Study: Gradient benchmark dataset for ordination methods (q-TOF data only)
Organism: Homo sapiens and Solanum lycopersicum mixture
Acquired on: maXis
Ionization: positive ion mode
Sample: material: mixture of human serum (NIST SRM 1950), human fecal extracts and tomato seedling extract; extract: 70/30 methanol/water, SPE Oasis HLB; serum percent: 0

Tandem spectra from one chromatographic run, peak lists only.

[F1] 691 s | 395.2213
131.0002(35)
158.9978(38)
170.9941(37)
173.0105(44)
174.9883(100)
176.9861(32)
177.0051(36)
185.0115(45)
189.0055(99)
199.0006(37)

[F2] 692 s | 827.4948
331.1884(2)
497.3143(1)
519.2915(10)
520.2979(3)
521.2986(2)
549.2651(11)
550.2740(3)
551.2735(1)
825.4715(5)
827.4919(100)

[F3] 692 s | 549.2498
295.1953(3)
313.1639(2)
313.2033(11)
314.2053(2)
331.2154(15)
490.2337(7)
521.2528(8)
522.2528(2)
547.3966(3)
549.2491(100)

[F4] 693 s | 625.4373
393.9697(4)
415.9720(3)
455.9850(3)
475.9944(3)
477.9900(5)
540.0062(15)
541.0101(4)
558.0159(4)
622.0293(100)
623.0326(34)

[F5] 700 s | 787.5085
171.0967(4)
184.0727(100)
185.0758(10)
211.1349(4)
227.1231(4)
273.1853(10)
275.2047(4)
335.2614(14)
347.2289(4)
784.4741(7)

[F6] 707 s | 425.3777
149.0975(11)
163.1097(8)
165.0902(100)
166.0945(9)
175.1468(8)
177.0908(21)
191.1028(12)
203.1088(9)
205.1209(11)
215.1783(7)

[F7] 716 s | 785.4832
184.0736(49)
185.0793(5)
291.1940(2)
306.2831(3)
491.2621(24)
492.2744(6)
535.2890(6)
536.2932(3)
783.4651(5)
785.4799(100)

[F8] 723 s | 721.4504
97.0307(4)
148.9987(3)
313.2744(7)
337.1628(3)
465.2123(8)
497.3084(20)
597.4828(4)
607.3969(3)
719.3994(3)
721.4514(100)

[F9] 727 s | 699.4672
147.1155(10)
184.0732(100)
189.1279(15)
207.1370(17)
281.1743(39)
282.1760(9)
313.2729(61)
314.2763(9)
519.4047(32)
520.4055(16)

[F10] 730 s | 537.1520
223.0635(58)
225.0427(65)
266.9988(27)
285.0093(100)
286.0105(21)
299.0623(66)
300.0625(20)
355.0688(87)
356.0697(26)
535.2694(76)

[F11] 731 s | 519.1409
149.0435(32)
167.0550(33)
225.0447(22)
239.0940(15)
281.0507(30)
299.0607(100)
300.0602(28)
301.0613(21)
326.9658(10)
344.9747(33)

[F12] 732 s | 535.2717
223.0640(30)
225.0428(35)
267.0006(9)
281.0503(9)
285.0097(42)
286.0088(9)
299.0592(33)
300.0627(7)
355.0689(37)
535.2698(100)

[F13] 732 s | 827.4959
305.9741(5)
331.1857(6)
519.2938(24)
520.2903(7)
521.3011(4)
549.2673(6)
729.4202(10)
809.4785(15)
810.4901(10)
827.4905(100)

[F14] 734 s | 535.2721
223.0630(13)
225.0432(17)
266.9993(5)
285.0104(20)
286.0115(4)
299.0622(16)
355.0709(20)
476.2524(5)
507.2799(5)
535.2709(100)

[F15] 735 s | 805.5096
133.1018(13)
151.1096(12)
184.0724(100)
244.1240(14)
253.1370(23)
273.1867(13)
291.1986(36)
335.2559(39)
336.2577(15)
365.2383(12)

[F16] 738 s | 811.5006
184.0722(100)
185.0738(16)
291.1721(8)
357.1554(8)
519.2897(12)
808.5256(10)
808.5665(9)
809.5165(11)
809.5511(9)
811.4989(81)

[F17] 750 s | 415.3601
123.0732(3)
151.0749(100)
152.0782(9)
161.1346(3)
165.0904(3)
177.0891(11)
191.1069(41)
205.1227(15)
255.2150(5)
273.2202(5)

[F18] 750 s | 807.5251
184.0733(100)
185.0795(7)
219.1708(7)
275.2000(9)
335.2581(10)
497.3020(11)
519.2858(18)
533.2712(8)
551.2822(10)
807.5260(79)

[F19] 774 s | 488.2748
176.9999(7)
219.0144(10)
317.1780(100)
318.1781(17)
319.1540(6)
335.1507(6)
335.1875(36)
335.2486(7)
336.1938(6)
358.2081(6)

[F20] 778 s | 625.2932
477.9890(6)
540.0057(15)
545.2537(23)
546.2585(10)
573.2498(8)
605.2747(15)
606.2778(6)
622.0286(100)
623.0314(30)
623.2863(12)

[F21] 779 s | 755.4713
98.9883(3)
184.0733(100)
215.1816(3)
353.1783(3)
355.1505(3)
423.3055(9)
491.2620(18)
492.2649(7)
505.2772(12)
755.4697(96)

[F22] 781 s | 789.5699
184.0733(61)
185.0786(10)
259.2101(17)
277.2145(20)
335.2601(42)
351.2496(13)
397.2709(7)
787.4957(11)
787.5453(9)
789.5722(100)

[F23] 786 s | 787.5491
86.0995(2)
184.0731(100)
185.0744(9)
219.1734(2)
247.1119(2)
395.2559(4)
396.2455(1)
784.5803(3)
785.5302(2)
787.5467(33)

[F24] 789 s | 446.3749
164.0828(23)
165.0904(100)
166.0894(13)
177.0891(23)
191.1065(10)
205.1236(33)
231.1375(8)
232.1417(7)
428.3665(26)
429.3704(9)

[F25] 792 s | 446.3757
139.0749(3)
164.0819(24)
165.0905(100)
166.0943(10)
177.0916(5)
191.1060(5)
203.1058(5)
205.1219(16)
428.3662(38)
429.3663(12)

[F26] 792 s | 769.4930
135.1133(4)
184.0696(13)
357.2803(10)
358.2824(5)
374.2741(4)
491.2632(8)
654.4419(4)
766.4489(8)
767.4668(25)
769.4875(100)

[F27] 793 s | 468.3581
122.0283(5)
160.0733(12)
186.0659(31)
305.2820(24)
468.3576(100)

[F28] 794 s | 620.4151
331.9529(10)
393.9694(20)
413.9764(11)
415.9718(13)
455.9874(18)
475.9926(20)
477.9893(37)
540.0055(100)
558.0153(32)
620.4122(12)

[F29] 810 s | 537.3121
102.0909(7)
256.2628(52)
262.2520(24)
263.2578(8)
282.2784(12)
283.2634(62)
284.2935(80)
311.2948(49)
535.2664(10)
537.3094(100)

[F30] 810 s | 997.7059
470.2697(5)
997.7043(100)

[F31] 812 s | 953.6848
112.1228(4)
121.0896(4)
147.1144(4)
183.2006(5)
261.2246(5)
335.2588(13)
337.2787(12)
338.2699(4)
587.5480(6)
953.6793(100)

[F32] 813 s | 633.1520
223.0633(5)
225.0470(4)
285.0094(6)
287.0065(5)
299.0634(5)
301.0589(10)
355.0681(4)
356.0711(5)
357.0703(9)
633.1493(100)

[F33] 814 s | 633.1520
223.0626(6)
285.0084(4)
287.0076(5)
299.0610(5)
301.0576(6)
355.0692(7)
356.0703(6)
357.0674(11)
358.0682(5)
633.1498(100)

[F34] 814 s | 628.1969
223.0632(61)
225.0438(36)
266.9982(13)
285.0088(54)
299.0616(59)
300.0595(14)
355.0698(100)
356.0705(33)
357.0666(18)
359.0281(26)

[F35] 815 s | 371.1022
169.0327(17)
266.9988(55)
268.0000(19)
268.9795(48)
281.0509(13)
283.0291(22)
285.0107(100)
286.0095(20)
299.0579(41)
300.0602(12)

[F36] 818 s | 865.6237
109.1031(5)
133.1024(3)
145.0566(3)
264.2731(19)
265.2718(5)
520.5060(8)
603.5330(4)
844.6082(5)
865.6194(100)

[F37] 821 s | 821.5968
163.0709(3)
184.0711(4)
821.5983(100)

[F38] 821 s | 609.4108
447.2158(3)
460.2253(5)
461.2323(5)
497.4255(4)
505.2220(3)
547.2694(41)
548.2753(18)
549.2720(3)
575.2595(2)
607.2908(100)

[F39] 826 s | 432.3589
135.0797(4)
151.0763(35)
152.0807(10)
164.0830(29)
165.0861(6)
177.0914(5)
189.0909(12)
191.1059(100)
192.1089(13)
205.1228(8)

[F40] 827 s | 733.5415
86.0983(3)
135.1143(3)
184.0729(56)
185.0764(13)
199.1428(3)
355.2694(4)
430.2888(3)
623.4449(3)
625.4388(4)
733.5419(100)

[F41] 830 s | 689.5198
149.0017(4)
184.0716(4)
195.0014(3)
264.2628(9)
561.4921(3)
565.3723(3)
566.3940(5)
686.4263(12)
687.4634(6)
689.5140(100)

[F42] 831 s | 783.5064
125.0008(2)
184.0730(100)
185.0508(2)
185.0732(5)
497.3037(2)
505.2781(8)
506.2831(2)
519.2960(5)
520.3013(2)
783.5001(42)

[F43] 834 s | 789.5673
184.0726(12)
185.0800(3)
335.2543(2)
357.2769(2)
358.2820(1)
397.2672(4)
398.2766(2)
415.2820(9)
416.2842(4)
789.5638(100)

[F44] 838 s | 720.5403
112.0128(2)
148.9958(9)
184.0730(3)
264.2622(3)
301.1252(2)
593.4598(3)
595.4638(3)
717.5549(3)
718.5503(2)
720.5359(100)

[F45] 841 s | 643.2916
107.0850(5)
109.1045(4)
169.0986(4)
185.0534(4)
333.2042(12)
367.3363(3)
389.2339(5)
643.2868(100)

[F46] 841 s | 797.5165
104.1101(5)
184.0759(17)
191.9483(4)
325.2868(6)
357.2766(7)
438.1946(5)
517.2792(7)
536.4844(4)
795.5043(12)
797.5150(100)

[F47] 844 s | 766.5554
184.0712(14)
235.2035(15)
261.2207(22)
309.2424(100)
335.2563(86)
336.2611(16)
355.2637(22)
357.2780(80)
358.2816(15)
569.4532(15)

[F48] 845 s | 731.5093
149.1309(9)
161.1312(13)
184.0726(100)
261.2189(7)
262.2281(10)
309.2376(9)
345.2312(8)
357.2805(21)
414.2986(24)
415.3106(8)

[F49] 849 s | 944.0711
261.2211(30)
313.2715(100)
335.2580(75)
336.2613(25)
573.4907(23)
809.4670(41)
810.4747(36)
811.4693(39)
940.5932(60)
941.5961(32)

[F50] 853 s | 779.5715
184.0731(100)
261.2189(11)
337.2715(62)
338.2720(15)
353.2501(10)
464.2895(22)
465.2767(10)
599.5098(8)
617.5198(11)
651.4613(10)

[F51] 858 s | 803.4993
184.0725(46)
261.2227(29)
332.1549(26)
335.1476(34)
335.2581(92)
336.2595(26)
497.3125(82)
799.5176(51)
800.5259(100)
801.5299(27)

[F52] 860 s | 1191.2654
261.2192(11)
335.1511(18)
335.2574(54)
336.2624(13)
497.3074(100)
498.3156(23)
571.2455(11)
831.4546(34)
832.4528(27)
833.4580(18)

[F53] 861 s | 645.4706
181.0824(12)
313.2731(22)
333.1997(26)
334.2094(12)
335.2147(9)
389.2329(20)
517.4033(12)
559.3966(11)
643.2919(19)
645.4736(100)

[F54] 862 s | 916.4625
328.1483(15)
329.1579(43)
330.1552(17)
402.1874(100)
403.1900(40)
404.1898(13)
419.1866(12)
490.2000(16)
797.5168(12)
824.4549(19)

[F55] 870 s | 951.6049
184.0782(4)
302.8243(4)
313.1592(4)
481.1473(4)
673.3752(9)
681.3340(6)
951.5995(100)

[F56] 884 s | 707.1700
223.0642(8)
299.0627(6)
301.0603(6)
355.0700(7)
356.0708(7)
357.0669(13)
359.0270(4)
360.0272(4)
361.0247(8)
707.1684(100)

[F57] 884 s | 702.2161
223.0634(48)
225.0428(21)
285.0106(41)
299.0617(56)
355.0693(100)
356.0709(31)
357.0678(17)
359.0280(49)
371.1004(22)
429.0881(21)

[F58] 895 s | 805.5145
184.0733(100)
245.2279(8)
335.2554(16)
337.2709(14)
521.2882(6)
523.3157(8)
597.4846(6)
801.5407(25)
802.5421(28)
803.5544(13)

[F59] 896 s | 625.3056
393.9688(3)
415.9712(3)
455.9877(3)
475.9932(4)
477.9895(6)
540.0059(15)
541.0076(4)
558.0176(5)
622.0290(100)
623.0319(29)

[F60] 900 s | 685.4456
135.1178(5)
138.0592(5)
169.0293(6)
195.0981(5)
251.1279(4)
294.2387(4)
335.1529(7)
573.4843(13)
655.4622(4)
685.4368(100)

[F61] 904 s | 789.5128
148.9946(6)
184.0716(25)
185.0763(7)
280.2600(6)
335.2507(6)
511.2890(12)
533.2575(8)
613.4890(8)
787.5285(19)
789.5150(100)

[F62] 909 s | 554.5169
96.0769(4)
135.1147(7)
245.2272(4)
250.2566(7)
262.2531(100)
263.2525(34)
264.2517(6)
280.2650(20)
281.2703(5)
298.2668(5)

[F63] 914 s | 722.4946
439.2023(7)
495.2643(37)
496.2686(17)
551.3295(40)
552.3372(14)
607.3928(26)
608.3950(10)
663.4532(17)
664.4666(4)
685.4360(100)

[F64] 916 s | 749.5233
309.2375(9)
309.2628(7)
313.2751(8)
355.2577(15)
493.2737(29)
497.3055(12)
551.3348(15)
607.4329(11)
647.4067(16)
749.5151(100)

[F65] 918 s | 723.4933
495.2648(22)
496.2686(7)
551.3287(22)
552.3335(9)
607.3898(18)
608.3928(8)
663.4542(11)
664.4575(5)
685.4348(100)
686.4395(20)

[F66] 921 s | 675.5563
201.1646(8)
215.1767(9)
221.1548(8)
247.1688(8)
261.1861(8)
265.2491(8)
339.2661(11)
357.2791(100)
358.2807(21)
359.2866(7)

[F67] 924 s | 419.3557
147.1198(12)
148.1169(5)
153.0538(100)
154.0585(7)
167.0676(6)
191.1475(6)
262.0506(15)
278.0844(13)
291.0750(6)
403.2010(9)

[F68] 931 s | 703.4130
483.2260(8)
497.2737(15)
645.3655(28)
646.3740(9)
647.3508(10)
671.3817(100)
672.3837(35)
673.3950(10)
701.4163(15)
703.4097(82)

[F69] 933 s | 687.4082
573.4859(2)
685.4353(100)
685.5528(3)

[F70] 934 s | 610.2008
167.0550(36)
221.0825(40)
239.0972(69)
285.0068(75)
286.0088(22)
299.0622(66)
355.0712(100)
356.0719(53)
357.0706(28)
418.9998(23)

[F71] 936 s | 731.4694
134.9822(100)
597.4864(22)
599.5025(26)
619.4708(53)
620.4780(37)
621.4824(40)
686.4365(15)
687.4449(68)
688.4410(27)
729.4446(33)

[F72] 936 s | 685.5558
261.2262(11)
573.4840(49)
574.4940(22)
685.5530(100)

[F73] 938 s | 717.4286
402.2946(22)
497.2754(34)
669.3995(79)
670.4136(50)
671.4173(22)
687.4183(20)
688.4305(14)
702.3981(100)
703.4065(66)
717.4273(31)

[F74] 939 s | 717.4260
402.2909(10)
497.2784(34)
669.4044(100)
670.4102(49)
671.4150(16)
687.4129(12)
702.4011(92)
703.4023(48)
704.4023(8)
717.4238(12)

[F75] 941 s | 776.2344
223.0621(27)
225.0441(16)
285.0092(26)
299.0620(54)
355.0699(100)
356.0699(35)
357.0683(15)
359.0284(44)
371.1036(18)
429.0885(17)

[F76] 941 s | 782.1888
184.0725(15)
223.0664(9)
301.0552(7)
355.0737(11)
356.0721(13)
357.0713(13)
358.0660(15)
359.0650(9)
361.0294(7)
782.1887(100)

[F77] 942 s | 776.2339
223.0631(33)
285.0092(30)
299.0609(52)
355.0694(100)
356.0717(34)
357.0652(18)
359.0282(43)
360.0285(15)
371.1008(23)
429.0872(20)

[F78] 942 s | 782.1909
223.0637(8)
299.0671(7)
300.0620(6)
301.0594(8)
355.0704(12)
356.0683(10)
357.0668(17)
358.0702(12)
361.0292(10)
782.1900(100)

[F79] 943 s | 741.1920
149.0438(18)
167.0550(28)
225.0442(21)
239.0952(40)
281.0515(34)
299.0624(100)
300.0602(33)
344.9749(26)
359.0261(49)
415.0381(25)

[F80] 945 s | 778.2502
223.0628(45)
285.0104(39)
299.0592(61)
355.0691(100)
356.0721(45)
357.0674(25)
359.0295(44)
360.0307(20)
371.1036(21)
429.0876(20)

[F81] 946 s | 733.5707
134.9808(100)
357.2798(69)
359.2977(22)
453.2370(28)
597.4853(34)
619.4659(65)
621.4838(60)
622.4913(22)
730.4506(26)
731.4554(46)

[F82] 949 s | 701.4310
112.0868(1)
305.1729(1)
573.4882(3)
671.3753(4)
698.5795(1)
699.5143(2)
699.6033(2)
701.4309(100)

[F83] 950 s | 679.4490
493.2510(55)
495.2679(71)
496.2740(29)
549.3106(100)
550.3180(29)
551.3229(49)
605.3741(53)
606.3824(31)
607.3942(28)
661.4398(45)

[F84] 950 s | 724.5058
495.2651(10)
549.3105(5)
551.3294(12)
552.3320(5)
605.3701(8)
607.3844(6)
661.4363(8)
662.4581(4)
685.4337(100)
686.4380(34)

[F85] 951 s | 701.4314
573.4915(1)
574.5000(1)
671.3840(1)
699.5370(1)
701.4294(100)

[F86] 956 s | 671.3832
148.9940(2)
173.0103(2)
215.1811(2)
216.1797(2)
243.2085(3)
339.2624(4)
399.2901(2)
414.3032(4)
669.4862(3)
671.3849(100)

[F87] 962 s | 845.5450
186.1163(5)
497.3119(8)
521.3115(8)
675.3583(6)
729.4414(7)
777.5521(100)
778.5565(49)
779.5696(10)

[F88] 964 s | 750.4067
148.9978(6)
621.4892(3)
622.4893(4)
693.3477(4)
709.3831(100)
710.2747(3)
710.3857(40)
711.3763(52)
712.3864(14)
747.4871(4)

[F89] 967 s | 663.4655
383.1399(12)
439.2043(31)
440.2018(17)
495.2658(100)
496.2666(33)
551.3310(55)
552.3298(17)
607.3901(26)
608.3907(11)
663.4619(8)

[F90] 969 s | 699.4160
181.0863(6)
209.0726(4)
317.1423(4)
573.4960(5)
671.3817(6)
685.3983(4)
697.4442(3)
697.5391(4)
697.6443(6)
699.4132(100)

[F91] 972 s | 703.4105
483.2284(21)
573.4813(10)
645.3736(13)
671.3842(100)
672.3886(40)
673.3879(13)
685.3905(10)
700.4124(24)
701.4283(60)
703.4166(23)

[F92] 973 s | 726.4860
451.2182(5)
552.3313(3)
591.3600(8)
592.3573(3)
599.4989(6)
647.4245(20)
648.4217(8)
685.4352(100)
686.4384(52)
687.4418(13)

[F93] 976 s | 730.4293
134.9807(20)
156.9614(11)
323.2012(11)
451.2168(13)
619.4765(20)
683.4123(11)
685.4294(20)
686.4413(100)
687.4406(31)
730.4327(52)

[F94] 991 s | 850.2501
223.0627(35)
285.0114(24)
299.0610(44)
300.0594(23)
355.0701(100)
356.0680(39)
357.0683(26)
359.0289(39)
371.0997(36)
429.0900(34)

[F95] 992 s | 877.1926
359.0593(24)
433.0741(22)
467.1003(38)
468.0975(14)
469.1091(12)
541.1216(100)
542.1178(58)
543.1196(45)
544.1206(10)
617.1378(10)

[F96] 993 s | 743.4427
325.2105(4)
467.2510(7)
489.2324(5)
621.4879(5)
675.3696(4)
685.4235(4)
702.3968(11)
703.3984(5)
741.4507(16)
743.4427(100)

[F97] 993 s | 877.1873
211.0221(12)
359.0541(31)
433.0789(41)
467.0992(53)
468.1042(16)
541.1202(100)
542.1213(54)
543.1149(42)
544.1177(14)
615.1440(17)

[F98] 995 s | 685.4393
163.0726(1)
181.0832(1)
235.0934(1)
296.1542(1)
573.4858(2)
574.4810(1)
629.4642(1)
683.5416(1)
683.6310(1)
685.4328(100)

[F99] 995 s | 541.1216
169.0515(7)
181.0833(7)
256.2644(8)
264.2652(10)
282.2791(7)
283.2588(9)
284.2943(9)
301.0576(10)
311.2893(14)
541.1202(100)

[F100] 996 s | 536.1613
167.0527(35)
281.0544(35)
299.0619(100)
300.0581(25)
336.8023(22)
344.9798(31)
345.9816(15)
381.7910(19)
408.7893(28)
415.0455(19)

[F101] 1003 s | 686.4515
94.0736(75)
111.0446(81)
193.0775(75)
237.1099(78)
253.1431(73)
375.1553(75)
573.4735(100)
574.4852(85)
683.5496(77)
684.5757(87)

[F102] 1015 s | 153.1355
96.0788(11)
98.0835(13)
111.0887(5)
153.1384(100)

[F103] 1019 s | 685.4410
109.0951(1)
195.0018(1)
241.1882(1)
251.0784(1)
401.2650(2)
437.1917(1)
574.4799(2)
683.5714(1)
685.4340(100)
